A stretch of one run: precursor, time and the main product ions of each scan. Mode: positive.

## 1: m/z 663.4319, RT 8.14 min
[89.060,2%]
[99.079,2%]
[117.089,3%]
[158.967,2%]
[173.133,2%]
[175.133,2%]
[190.122,2%]
[200.926,2%]
[216.103,2%]
[233.178,3%]
[273.181,2%]
[317.191,2%]
[326.205,3%]
[337.114,2%]
[357.183,2%]
[407.250,3%]
[491.289,2%]
[634.426,4%]
[634.932,5%]
[634.974,2%]
[661.462,2%]
[663.430,100%]

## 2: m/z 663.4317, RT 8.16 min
[97.030,2%]
[99.077,3%]
[143.080,2%]
[264.072,2%]
[278.242,2%]
[288.154,2%]
[317.161,4%]
[325.209,3%]
[326.217,3%]
[328.215,2%]
[347.265,2%]
[361.240,2%]
[365.267,2%]
[373.228,3%]
[375.196,4%]
[375.250,3%]
[490.833,2%]
[634.425,4%]
[634.961,4%]
[661.435,3%]
[661.742,3%]
[663.430,100%]

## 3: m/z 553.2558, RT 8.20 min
[115.079,9%]
[131.967,13%]
[142.938,11%]
[230.060,10%]
[240.041,9%]
[271.279,10%]
[274.211,9%]
[299.177,10%]
[300.882,12%]
[329.198,10%]
[353.217,11%]
[389.246,10%]
[398.829,10%]
[403.182,10%]
[412.844,10%]
[418.729,9%]
[419.182,10%]
[422.848,9%]
[533.325,11%]
[538.181,9%]
[551.361,12%]
[553.257,100%]

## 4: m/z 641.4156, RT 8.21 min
[73.963,3%]
[87.052,5%]
[241.253,5%]
[311.161,4%]
[327.230,5%]
[363.142,4%]
[373.227,4%]
[396.824,4%]
[414.027,4%]
[447.253,4%]
[447.286,7%]
[455.775,4%]
[475.308,4%]
[505.809,5%]
[581.742,4%]
[594.203,4%]
[603.402,5%]
[612.420,14%]
[612.913,4%]
[613.426,5%]
[639.418,6%]
[641.416,100%]

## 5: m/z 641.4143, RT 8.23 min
[117.096,3%]
[175.097,2%]
[175.136,5%]
[199.098,3%]
[255.153,2%]
[319.191,3%]
[322.904,2%]
[332.186,3%]
[347.282,3%]
[355.236,3%]
[372.861,3%]
[447.259,3%]
[458.844,2%]
[459.768,2%]
[504.319,3%]
[551.650,3%]
[612.413,11%]
[612.497,3%]
[612.910,8%]
[613.412,5%]
[613.922,3%]
[641.415,100%]

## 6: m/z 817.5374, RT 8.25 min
[131.029,7%]
[157.127,13%]
[175.128,7%]
[182.040,7%]
[186.121,7%]
[235.165,7%]
[242.891,11%]
[245.155,8%]
[330.887,8%]
[344.219,11%]
[401.900,7%]
[407.194,8%]
[486.354,7%]
[561.301,9%]
[569.402,8%]
[660.813,7%]
[728.483,8%]
[801.165,8%]
[812.617,8%]
[813.498,15%]
[814.568,8%]
[817.537,100%]

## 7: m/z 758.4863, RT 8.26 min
[87.045,3%]
[157.137,5%]
[175.129,6%]
[205.148,4%]
[215.156,5%]
[335.182,4%]
[346.234,4%]
[403.196,3%]
[435.207,3%]
[447.292,4%]
[450.235,4%]
[505.798,3%]
[507.285,3%]
[507.324,4%]
[621.281,3%]
[682.581,4%]
[683.417,4%]
[722.924,4%]
[729.975,6%]
[755.453,5%]
[756.445,4%]
[758.488,100%]

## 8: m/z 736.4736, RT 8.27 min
[78.042,3%]
[87.042,3%]
[117.090,3%]
[157.108,3%]
[191.131,3%]
[208.132,4%]
[290.225,3%]
[293.209,3%]
[325.208,3%]
[331.245,3%]
[447.306,3%]
[464.259,3%]
[469.771,3%]
[502.798,3%]
[587.224,3%]
[614.693,4%]
[635.298,3%]
[707.460,3%]
[708.452,4%]
[726.504,3%]
[729.003,3%]
[736.474,100%]

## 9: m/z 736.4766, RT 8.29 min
[65.913,2%]
[103.040,3%]
[117.092,4%]
[120.989,2%]
[131.068,2%]
[156.943,2%]
[175.132,3%]
[186.126,5%]
[189.131,2%]
[223.120,2%]
[262.945,2%]
[267.835,2%]
[377.274,2%]
[389.241,3%]
[444.447,2%]
[549.766,2%]
[562.839,2%]
[628.723,2%]
[637.361,2%]
[707.466,2%]
[734.701,2%]
[736.477,100%]

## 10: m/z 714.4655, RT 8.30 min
[108.086,2%]
[166.973,2%]
[186.985,2%]
[227.147,2%]
[315.065,2%]
[326.764,2%]
[351.154,2%]
[377.050,2%]
[398.819,2%]
[410.238,2%]
[472.283,2%]
[574.805,2%]
[581.459,2%]
[593.378,2%]
[600.212,2%]
[685.449,6%]
[685.964,5%]
[686.472,2%]
[709.440,2%]
[711.416,3%]
[712.953,2%]
[714.461,100%]

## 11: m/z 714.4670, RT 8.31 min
[103.041,2%]
[108.081,2%]
[117.093,5%]
[144.076,2%]
[175.131,3%]
[176.128,2%]
[240.926,2%]
[269.831,2%]
[308.906,4%]
[313.201,2%]
[316.851,2%]
[361.190,3%]
[361.263,2%]
[371.245,2%]
[441.391,2%]
[593.354,2%]
[669.761,2%]
[685.465,3%]
[685.979,5%]
[711.430,3%]
[712.438,4%]
[714.467,100%]

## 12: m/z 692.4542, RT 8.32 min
[100.085,2%]
[103.039,3%]
[108.084,3%]
[117.095,4%]
[133.086,2%]
[151.097,2%]
[303.222,2%]
[381.850,2%]
[389.253,3%]
[433.245,2%]
[550.422,2%]
[563.359,2%]
[624.133,2%]
[663.451,5%]
[663.960,5%]
[664.437,2%]
[664.511,2%]
[664.964,2%]
[665.422,2%]
[683.635,2%]
[689.485,3%]
[692.454,100%]

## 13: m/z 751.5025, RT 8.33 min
[97.032,4%]
[116.107,5%]
[120.977,4%]
[157.123,5%]
[164.922,4%]
[184.947,4%]
[209.120,4%]
[243.073,4%]
[249.153,4%]
[345.199,4%]
[345.239,4%]
[374.147,4%]
[425.154,4%]
[458.804,4%]
[476.846,4%]
[566.360,5%]
[631.440,4%]
[708.289,4%]
[714.498,4%]
[747.981,4%]
[749.509,4%]
[751.504,100%]

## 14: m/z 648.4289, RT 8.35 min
[157.120,14%]
[175.137,17%]
[204.147,14%]
[247.095,13%]
[260.121,13%]
[260.201,13%]
[301.213,24%]
[302.210,13%]
[337.277,16%]
[343.231,15%]
[350.258,13%]
[351.255,19%]
[373.234,15%]
[389.261,17%]
[610.499,14%]
[612.425,69%]
[612.918,69%]
[613.424,48%]
[645.473,15%]
[645.749,16%]
[646.468,27%]
[648.428,100%]

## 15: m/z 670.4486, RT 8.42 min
[85.026,2%]
[95.019,2%]
[100.023,2%]
[108.090,2%]
[157.132,2%]
[184.904,2%]
[236.822,2%]
[277.163,2%]
[325.244,2%]
[331.178,2%]
[364.748,2%]
[371.232,2%]
[389.218,3%]
[449.279,2%]
[506.314,2%]
[615.416,2%]
[641.455,6%]
[641.951,2%]
[642.453,4%]
[646.079,2%]
[668.418,3%]
[670.448,100%]

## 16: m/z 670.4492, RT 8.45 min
[81.010,2%]
[108.084,2%]
[152.029,2%]
[172.114,2%]
[235.102,2%]
[313.198,3%]
[339.157,3%]
[389.215,4%]
[389.258,3%]
[392.262,2%]
[398.127,3%]
[447.284,4%]
[575.459,2%]
[601.728,3%]
[610.419,3%]
[641.441,6%]
[644.448,2%]
[650.119,2%]
[650.741,2%]
[655.731,3%]
[668.422,3%]
[670.448,100%]

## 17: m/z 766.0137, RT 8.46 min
[87.041,4%]
[108.089,4%]
[115.078,5%]
[175.135,6%]
[186.122,3%]
[205.153,4%]
[273.215,3%]
[280.182,3%]
[313.253,3%]
[314.944,3%]
[363.205,3%]
[380.275,3%]
[449.292,4%]
[509.849,3%]
[599.035,3%]
[699.742,3%]
[736.494,3%]
[737.001,4%]
[757.738,5%]
[762.622,3%]
[763.275,5%]
[766.014,100%]

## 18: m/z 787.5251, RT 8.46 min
[112.040,5%]
[115.078,5%]
[117.087,4%]
[117.102,3%]
[124.074,4%]
[157.127,3%]
[160.122,4%]
[175.140,3%]
[186.033,4%]
[233.178,6%]
[313.204,4%]
[329.205,3%]
[333.152,5%]
[341.215,3%]
[449.231,5%]
[505.348,4%]
[533.261,3%]
[595.934,3%]
[673.499,3%]
[759.026,5%]
[785.336,3%]
[787.524,100%]

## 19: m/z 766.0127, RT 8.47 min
[69.938,2%]
[103.041,4%]
[108.084,3%]
[157.125,4%]
[211.190,2%]
[226.019,2%]
[233.179,3%]
[244.169,2%]
[329.181,2%]
[347.210,4%]
[348.181,3%]
[467.829,3%]
[476.295,3%]
[477.311,2%]
[499.301,3%]
[579.345,4%]
[598.760,3%]
[736.508,3%]
[737.006,3%]
[737.128,2%]
[764.422,2%]
[766.010,100%]

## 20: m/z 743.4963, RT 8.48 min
[108.089,4%]
[117.095,6%]
[148.076,2%]
[158.130,2%]
[158.967,3%]
[186.127,5%]
[233.182,2%]
[235.807,2%]
[361.187,2%]
[371.252,3%]
[419.237,3%]
[429.276,2%]
[477.271,2%]
[495.271,2%]
[505.345,4%]
[533.829,2%]
[632.932,2%]
[655.394,2%]
[708.003,2%]
[714.994,4%]
[741.466,3%]
[743.496,100%]

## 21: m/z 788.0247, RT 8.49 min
[101.097,10%]
[210.114,12%]
[233.186,11%]
[249.012,10%]
[274.122,10%]
[291.216,10%]
[301.883,10%]
[321.843,10%]
[360.328,11%]
[362.031,10%]
[389.255,14%]
[404.162,12%]
[406.330,26%]
[407.336,14%]
[407.932,11%]
[451.210,10%]
[510.432,10%]
[614.118,11%]
[740.448,12%]
[758.502,10%]
[759.007,22%]
[788.023,100%]

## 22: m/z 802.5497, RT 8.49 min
[115.080,6%]
[117.096,6%]
[157.102,6%]
[183.138,5%]
[206.065,5%]
[353.106,4%]
[406.330,5%]
[416.111,5%]
[433.235,5%]
[448.317,4%]
[451.434,5%]
[473.324,4%]
[496.333,5%]
[515.236,8%]
[563.392,4%]
[668.441,5%]
[711.461,6%]
[798.515,5%]
[799.011,5%]
[799.500,7%]
[800.519,5%]
[802.546,100%]

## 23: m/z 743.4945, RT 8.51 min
[103.037,2%]
[117.096,5%]
[143.018,2%]
[158.966,2%]
[175.137,3%]
[230.129,2%]
[313.207,2%]
[314.208,2%]
[333.058,2%]
[360.331,2%]
[391.241,2%]
[419.232,2%]
[435.272,2%]
[477.266,3%]
[535.837,2%]
[536.316,2%]
[684.806,2%]
[709.442,2%]
[710.916,2%]
[714.502,4%]
[714.986,5%]
[743.494,100%]

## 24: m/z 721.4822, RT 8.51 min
[128.951,2%]
[137.110,2%]
[147.069,2%]
[175.136,3%]
[184.069,2%]
[233.176,2%]
[316.200,2%]
[331.213,2%]
[393.167,2%]
[409.860,2%]
[411.262,2%]
[420.926,2%]
[476.264,2%]
[574.403,2%]
[664.442,2%]
[665.428,2%]
[670.456,2%]
[671.486,2%]
[692.471,3%]
[692.976,5%]
[718.335,2%]
[721.481,100%]

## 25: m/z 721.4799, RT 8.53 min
[99.086,2%]
[106.952,1%]
[115.073,1%]
[145.108,1%]
[175.137,2%]
[233.179,2%]
[275.162,1%]
[317.037,1%]
[317.160,1%]
[324.951,1%]
[375.205,2%]
[390.242,1%]
[503.322,1%]
[505.338,2%]
[549.336,2%]
[660.472,1%]
[664.450,1%]
[665.410,2%]
[692.478,6%]
[692.978,4%]
[693.466,2%]
[721.479,100%]

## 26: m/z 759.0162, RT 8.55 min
[142.077,5%]
[165.969,5%]
[195.128,6%]
[244.157,6%]
[322.868,6%]
[355.206,5%]
[373.242,4%]
[431.256,4%]
[526.698,5%]
[585.060,4%]
[692.362,6%]
[706.547,4%]
[710.065,5%]
[713.938,5%]
[722.966,5%]
[729.114,5%]
[749.508,5%]
[754.725,5%]
[755.460,6%]
[757.152,5%]
[757.493,8%]
[759.018,100%]

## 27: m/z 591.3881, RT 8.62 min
[61.889,16%]
[89.060,20%]
[90.979,20%]
[108.087,22%]
[158.963,16%]
[187.131,18%]
[263.205,18%]
[265.153,17%]
[315.015,17%]
[347.196,24%]
[368.204,19%]
[375.234,24%]
[389.255,18%]
[393.208,22%]
[437.244,25%]
[440.278,18%]
[458.857,17%]
[471.294,17%]
[505.337,20%]
[551.884,21%]
[567.340,21%]
[591.384,100%]

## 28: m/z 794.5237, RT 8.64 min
[87.042,2%]
[99.081,4%]
[117.092,5%]
[118.095,3%]
[137.102,3%]
[175.136,5%]
[223.128,2%]
[247.203,3%]
[294.237,3%]
[327.232,4%]
[368.875,2%]
[371.235,3%]
[437.200,3%]
[448.292,3%]
[751.488,3%]
[753.494,3%]
[765.514,6%]
[766.026,2%]
[767.772,2%]
[777.194,3%]
[790.517,3%]
[794.523,100%]

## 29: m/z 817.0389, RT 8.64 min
[89.060,5%]
[108.085,6%]
[117.090,8%]
[118.097,4%]
[233.186,4%]
[235.182,5%]
[256.966,6%]
[267.183,4%]
[314.218,4%]
[403.955,4%]
[404.870,4%]
[468.079,5%]
[491.183,4%]
[563.375,4%]
[712.497,5%]
[784.525,5%]
[787.533,5%]
[813.245,5%]
[814.019,4%]
[814.524,4%]
[814.643,4%]
[817.042,100%]

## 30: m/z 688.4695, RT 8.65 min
[109.067,68%]
[117.090,100%]
[166.084,60%]
[193.122,55%]
[233.144,58%]
[322.875,54%]
[381.299,76%]
[389.217,55%]
[389.253,85%]
[427.741,57%]
[447.256,79%]
[448.291,76%]
[549.383,63%]
[563.326,88%]
[621.393,60%]
[629.754,60%]
[630.093,60%]
[630.430,55%]
[677.413,60%]
[681.428,71%]
[685.440,71%]
[686.774,71%]

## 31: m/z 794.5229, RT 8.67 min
[101.090,3%]
[103.041,3%]
[137.108,2%]
[141.076,3%]
[157.119,3%]
[215.165,3%]
[216.131,2%]
[233.180,5%]
[262.196,2%]
[287.235,3%]
[313.216,2%]
[331.203,2%]
[378.722,3%]
[389.250,2%]
[435.259,3%]
[505.039,2%]
[758.529,2%]
[760.014,3%]
[791.507,4%]
[791.549,2%]
[792.587,3%]
[794.526,100%]

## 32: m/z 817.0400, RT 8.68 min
[79.062,8%]
[103.040,17%]
[117.093,28%]
[133.086,8%]
[173.094,10%]
[173.115,11%]
[177.122,9%]
[205.062,11%]
[283.202,10%]
[302.216,11%]
[363.258,11%]
[403.160,9%]
[447.292,8%]
[479.281,8%]
[479.699,9%]
[514.225,9%]
[521.641,8%]
[578.280,8%]
[770.921,9%]
[783.978,8%]
[809.053,10%]
[817.043,100%]

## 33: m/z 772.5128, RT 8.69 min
[103.040,3%]
[117.093,3%]
[157.122,4%]
[175.138,2%]
[226.953,2%]
[233.178,2%]
[283.046,2%]
[313.201,2%]
[361.183,5%]
[375.207,2%]
[419.221,2%]
[439.161,2%]
[478.925,2%]
[487.325,2%]
[651.387,3%]
[709.465,2%]
[719.504,2%]
[743.240,2%]
[743.510,3%]
[744.495,2%]
[747.517,2%]
[772.512,100%]

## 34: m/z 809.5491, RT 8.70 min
[116.086,4%]
[117.095,4%]
[133.091,3%]
[157.124,3%]
[197.112,4%]
[224.961,3%]
[283.183,3%]
[292.881,3%]
[313.192,3%]
[331.229,4%]
[435.287,3%]
[621.576,3%]
[689.300,4%]
[737.511,4%]
[760.207,4%]
[772.496,3%]
[785.503,3%]
[788.837,3%]
[804.701,3%]
[805.521,6%]
[807.557,5%]
[809.548,100%]

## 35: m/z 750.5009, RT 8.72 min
[103.039,4%]
[108.085,2%]
[142.947,2%]
[175.137,2%]
[208.046,2%]
[233.093,2%]
[240.921,3%]
[244.166,2%]
[317.158,3%]
[433.244,2%]
[576.509,2%]
[603.427,2%]
[611.064,2%]
[665.429,2%]
[693.136,2%]
[721.492,3%]
[721.992,6%]
[722.500,2%]
[743.017,2%]
[747.484,4%]
[747.821,5%]
[750.499,100%]

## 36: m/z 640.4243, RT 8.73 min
[130.004,13%]
[131.070,15%]
[147.073,13%]
[157.104,13%]
[175.135,14%]
[210.118,24%]
[215.145,13%]
[301.223,13%]
[303.729,13%]
[331.260,15%]
[338.123,13%]
[360.732,13%]
[361.344,13%]
[382.719,13%]
[448.311,18%]
[500.792,13%]
[503.938,13%]
[505.291,13%]
[563.374,21%]
[611.404,17%]
[631.394,13%]
[640.420,100%]

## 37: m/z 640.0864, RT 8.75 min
[135.115,10%]
[175.136,10%]
[177.116,10%]
[186.132,10%]
[189.113,9%]
[331.219,10%]
[373.242,9%]
[389.255,15%]
[456.820,10%]
[463.254,9%]
[484.298,9%]
[505.333,13%]
[505.438,10%]
[526.334,15%]
[562.858,11%]
[580.372,11%]
[583.330,14%]
[620.432,10%]
[629.402,15%]
[637.051,9%]
[637.381,10%]
[640.089,100%]

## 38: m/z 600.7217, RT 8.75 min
[133.089,14%]
[151.081,15%]
[181.129,15%]
[209.128,15%]
[221.153,14%]
[275.149,14%]
[279.166,16%]
[284.194,16%]
[293.213,16%]
[343.153,16%]
[364.207,14%]
[375.192,16%]
[381.227,14%]
[389.257,14%]
[395.756,15%]
[411.745,15%]
[453.298,16%]
[501.050,17%]
[512.310,15%]
[527.339,15%]
[582.059,17%]
[600.722,100%]

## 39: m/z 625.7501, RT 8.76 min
[111.074,11%]
[115.082,12%]
[117.092,17%]
[240.918,11%]
[255.156,10%]
[288.153,10%]
[313.202,15%]
[347.297,10%]
[353.953,17%]
[376.225,10%]
[395.249,9%]
[414.981,13%]
[495.286,9%]
[570.720,10%]
[581.383,11%]
[621.428,13%]
[622.034,16%]
[622.416,12%]
[623.040,37%]
[623.385,20%]
[623.721,16%]
[625.747,100%]

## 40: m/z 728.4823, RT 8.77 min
[117.093,2%]
[156.964,2%]
[175.138,3%]
[233.144,4%]
[233.181,3%]
[301.922,2%]
[320.875,2%]
[359.229,2%]
[366.740,2%]
[373.240,4%]
[389.110,2%]
[389.254,2%]
[411.259,2%]
[425.191,2%]
[455.281,2%]
[468.246,2%]
[478.784,2%]
[626.405,2%]
[699.480,4%]
[699.982,7%]
[704.121,2%]
[728.483,100%]

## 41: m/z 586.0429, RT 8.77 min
[131.110,23%]
[199.001,23%]
[315.189,24%]
[322.849,24%]
[333.182,23%]
[333.825,22%]
[359.723,22%]
[372.254,20%]
[378.188,23%]
[381.222,21%]
[387.187,21%]
[389.245,37%]
[419.258,29%]
[475.297,23%]
[483.336,23%]
[496.443,21%]
[543.633,21%]
[546.339,21%]
[554.370,24%]
[566.708,32%]
[577.395,27%]
[586.046,100%]

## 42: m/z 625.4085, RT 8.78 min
[81.070,9%]
[158.962,11%]
[159.140,8%]
[175.137,10%]
[216.130,8%]
[226.947,14%]
[284.951,9%]
[331.212,8%]
[395.973,8%]
[448.288,10%]
[475.988,8%]
[477.983,12%]
[505.331,11%]
[540.009,14%]
[570.708,10%]
[581.395,9%]
[590.862,9%]
[622.029,100%]
[623.036,25%]
[623.379,19%]
[623.706,12%]
[625.411,86%]

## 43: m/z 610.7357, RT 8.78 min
[124.082,8%]
[133.086,12%]
[135.101,8%]
[137.111,10%]
[166.094,15%]
[175.128,8%]
[292.854,8%]
[304.206,9%]
[313.981,10%]
[344.194,8%]
[350.225,7%]
[360.191,8%]
[371.234,9%]
[419.262,10%]
[437.241,8%]
[447.296,11%]
[498.314,12%]
[505.332,17%]
[567.338,10%]
[579.393,8%]
[608.079,9%]
[610.734,100%]

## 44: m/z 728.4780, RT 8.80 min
[99.078,4%]
[117.054,4%]
[117.092,3%]
[137.103,2%]
[172.113,2%]
[263.218,2%]
[332.211,2%]
[389.210,2%]
[389.247,3%]
[447.301,3%]
[469.995,2%]
[477.308,3%]
[663.089,2%]
[673.769,3%]
[692.466,2%]
[692.987,2%]
[699.477,6%]
[699.979,5%]
[700.498,2%]
[704.135,2%]
[708.775,2%]
[728.478,100%]

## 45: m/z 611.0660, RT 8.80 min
[89.065,8%]
[117.091,9%]
[135.000,6%]
[144.080,7%]
[186.123,6%]
[200.866,6%]
[255.161,9%]
[278.164,6%]
[331.220,7%]
[345.199,7%]
[389.253,7%]
[391.223,6%]
[393.213,8%]
[547.250,7%]
[550.674,7%]
[564.036,7%]
[572.375,7%]
[585.387,11%]
[589.017,7%]
[608.380,17%]
[609.382,8%]
[611.062,100%]

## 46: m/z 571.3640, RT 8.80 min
[115.076,14%]
[115.114,14%]
[117.090,16%]
[131.069,23%]
[162.999,14%]
[241.051,14%]
[297.926,15%]
[368.868,18%]
[371.235,15%]
[374.237,19%]
[389.253,24%]
[391.188,14%]
[419.261,14%]
[447.290,14%]
[451.253,14%]
[477.320,14%]
[526.331,16%]
[552.028,14%]
[557.122,15%]
[568.895,22%]
[569.530,17%]
[571.363,100%]

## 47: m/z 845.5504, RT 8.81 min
[79.064,5%]
[116.083,4%]
[117.092,7%]
[162.046,4%]
[175.129,5%]
[186.126,5%]
[216.026,4%]
[269.160,5%]
[276.710,4%]
[288.872,4%]
[301.218,5%]
[309.245,5%]
[389.244,6%]
[391.194,5%]
[548.808,4%]
[642.478,5%]
[719.496,4%]
[796.148,4%]
[811.048,4%]
[841.581,4%]
[843.492,5%]
[845.550,100%]

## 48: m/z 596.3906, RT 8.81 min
[89.065,8%]
[100.863,10%]
[130.105,9%]
[177.062,9%]
[187.077,10%]
[255.055,11%]
[272.192,12%]
[298.884,10%]
[313.195,11%]
[331.189,9%]
[371.230,9%]
[416.854,9%]
[425.243,8%]
[451.251,9%]
[505.335,12%]
[512.308,8%]
[534.335,9%]
[551.341,11%]
[564.378,10%]
[571.700,13%]
[593.676,14%]
[596.386,100%]

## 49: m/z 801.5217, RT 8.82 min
[97.099,3%]
[99.080,2%]
[101.097,2%]
[108.085,2%]
[117.089,5%]
[172.807,2%]
[175.136,6%]
[371.238,3%]
[375.231,2%]
[445.273,3%]
[505.343,2%]
[535.326,2%]
[637.812,2%]
[642.712,2%]
[762.816,2%]
[765.998,2%]
[767.490,3%]
[772.510,3%]
[781.506,3%]
[795.852,2%]
[799.479,4%]
[801.518,100%]

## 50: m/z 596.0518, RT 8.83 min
[89.060,10%]
[97.046,9%]
[161.103,9%]
[163.034,8%]
[204.106,10%]
[241.152,8%]
[284.189,8%]
[292.969,9%]
[300.889,8%]
[312.327,11%]
[327.117,8%]
[327.226,8%]
[351.229,8%]
[418.249,9%]
[487.385,8%]
[527.365,8%]
[533.318,9%]
[565.823,11%]
[581.350,8%]
[593.127,9%]
[593.373,10%]
[596.049,100%]

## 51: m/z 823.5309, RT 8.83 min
[117.054,2%]
[117.088,4%]
[177.013,3%]
[193.111,3%]
[194.101,3%]
[249.123,3%]
[249.171,2%]
[313.204,3%]
[329.182,3%]
[361.224,3%]
[389.254,3%]
[405.197,2%]
[458.832,2%]
[463.236,4%]
[498.308,2%]
[505.324,3%]
[539.213,2%]
[563.377,3%]
[774.634,3%]
[791.495,2%]
[811.174,3%]
[823.533,100%]

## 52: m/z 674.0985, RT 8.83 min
[121.098,8%]
[153.103,9%]
[157.121,8%]
[255.031,8%]
[331.703,9%]
[334.180,8%]
[343.217,9%]
[366.122,8%]
[410.770,8%]
[605.762,12%]
[614.731,14%]
[619.400,8%]
[640.672,9%]
[641.432,17%]
[649.417,9%]
[649.731,9%]
[655.385,16%]
[670.450,21%]
[670.950,42%]
[671.455,26%]
[671.950,14%]
[674.098,100%]

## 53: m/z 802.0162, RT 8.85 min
[103.070,2%]
[108.085,2%]
[117.088,4%]
[157.105,3%]
[186.120,2%]
[197.106,2%]
[215.107,2%]
[291.209,2%]
[360.237,2%]
[361.199,2%]
[419.218,3%]
[447.286,3%]
[477.259,2%]
[505.314,2%]
[601.783,2%]
[772.500,4%]
[773.013,4%]
[773.524,3%]
[783.165,2%]
[793.089,2%]
[800.466,2%]
[802.016,100%]

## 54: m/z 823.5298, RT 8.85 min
[157.100,3%]
[175.135,6%]
[219.789,3%]
[253.173,4%]
[313.192,5%]
[331.208,3%]
[389.235,6%]
[447.305,3%]
[477.266,6%]
[504.068,3%]
[521.286,3%]
[579.320,3%]
[721.088,4%]
[764.526,3%]
[781.827,6%]
[782.817,4%]
[788.529,3%]
[790.993,3%]
[811.449,4%]
[811.486,4%]
[816.015,3%]
[823.528,100%]

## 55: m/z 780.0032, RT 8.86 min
[117.087,3%]
[147.058,2%]
[157.103,2%]
[244.157,2%]
[311.181,2%]
[327.226,3%]
[362.833,2%]
[371.238,2%]
[389.248,3%]
[433.228,2%]
[448.296,2%]
[591.353,2%]
[649.069,3%]
[657.442,2%]
[665.389,2%]
[711.793,2%]
[724.466,2%]
[744.011,2%]
[750.497,3%]
[751.005,2%]
[776.805,2%]
[780.003,100%]

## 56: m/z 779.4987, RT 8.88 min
[87.049,2%]
[99.077,2%]
[117.088,2%]
[157.103,2%]
[175.131,3%]
[186.127,2%]
[233.168,3%]
[244.161,2%]
[375.193,4%]
[411.742,2%]
[417.222,2%]
[668.738,2%]
[718.612,2%]
[737.484,3%]
[750.501,3%]
[751.506,2%]
[752.029,2%]
[775.795,2%]
[776.936,2%]
[777.474,2%]
[777.972,2%]
[779.500,100%]

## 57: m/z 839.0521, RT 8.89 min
[117.089,7%]
[151.081,4%]
[157.123,4%]
[175.134,7%]
[178.116,4%]
[186.121,4%]
[273.183,4%]
[438.284,4%]
[439.287,4%]
[447.283,6%]
[449.285,5%]
[467.793,4%]
[495.808,4%]
[554.868,4%]
[584.362,4%]
[609.380,4%]
[680.459,5%]
[711.791,4%]
[719.443,4%]
[815.475,4%]
[837.528,11%]
[839.050,100%]

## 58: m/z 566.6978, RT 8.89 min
[116.077,13%]
[158.963,20%]
[166.082,12%]
[226.953,16%]
[245.064,11%]
[255.156,12%]
[273.183,11%]
[284.283,16%]
[313.196,13%]
[322.858,12%]
[342.216,11%]
[361.210,11%]
[379.216,11%]
[439.258,12%]
[439.745,13%]
[448.274,11%]
[454.261,11%]
[462.763,11%]
[539.966,11%]
[541.348,11%]
[561.754,12%]
[566.699,100%]

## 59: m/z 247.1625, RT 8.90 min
[116.965,9%]
[117.965,8%]
[123.093,10%]
[124.085,100%]
[125.087,19%]
[125.828,9%]
[128.953,6%]
[134.977,7%]
[136.083,6%]
[143.070,7%]
[148.086,13%]
[152.948,7%]
[165.102,6%]
[186.067,8%]
[188.008,7%]
[189.111,6%]
[190.112,10%]
[206.106,7%]
[206.131,5%]
[221.152,11%]
[227.083,8%]
[229.139,6%]

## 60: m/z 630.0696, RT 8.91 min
[117.089,8%]
[329.198,13%]
[331.098,9%]
[343.089,12%]
[361.212,9%]
[380.739,9%]
[391.219,8%]
[447.250,12%]
[466.301,9%]
[476.274,10%]
[477.281,12%]
[493.290,10%]
[503.299,10%]
[512.334,8%]
[551.343,11%]
[554.324,8%]
[563.833,12%]
[570.693,9%]
[627.365,18%]
[627.711,15%]
[628.063,13%]
[630.064,100%]

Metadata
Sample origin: Mus musculus
Instrument: maXis
This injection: material: feces; time: d1 before treatment; treatment stage: Pre-treatment; treatment: 3SL in drinking water; method: C18 reverse phase, positive ESI LC-MS/MS
